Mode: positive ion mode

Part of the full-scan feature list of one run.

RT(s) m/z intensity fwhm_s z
683 276.897 2.3e5 25 -
683 308.900 2.1e5 22 -
683 280.915 2.0e5 94 -
683 228.980 2.0e5 79 -
687 204.967 8.8e5 19 -
687 397.191 6.9e5 44 -
687 413.087 5.9e5 31 -
687 211.004 5.6e5 35 -
687 167.013 4.8e5 19 -
687 348.122 4.8e5 22 -
687 245.993 4.5e5 35 -
687 197.992 3.7e5 13 -
687 200.033 3.4e5 22 -
687 200.996 3.3e5 41 -
687 249.170 2.9e5 25 -
687 244.973 2.7e5 35 -
687 309.937 2.6e5 31 -
687 266.196 2.4e5 16 -
687 200.972 1.9e5 19 -
687 258.977 1.8e5 25 -
687 118.469 1.8e5 116 -
687 113.992 1.6e5 35 -
690 266.244 8.5e5 28 -
690 306.892 5.7e5 50 -
690 344.093 5.6e5 22 -
690 258.886 5.4e5 47 -
690 273.167 4.2e5 47 -
690 476.307 3.7e5 35 -
690 283.910 3.1e5 50 -
690 239.089 2.9e5 19 -
690 198.017 2.3e5 28 -
690 237.941 2.2e5 57 -
690 335.138 2.1e5 13 -
690 235.960 2.1e5 54 -
690 118.470 2.0e5 186 -
690 241.216 2.0e5 19 -
690 100.655 1.7e5 91 -
690 278.966 1.5e5 22 -
693 391.284 8.4e5 142 1
693 224.012 6.9e5 98 -
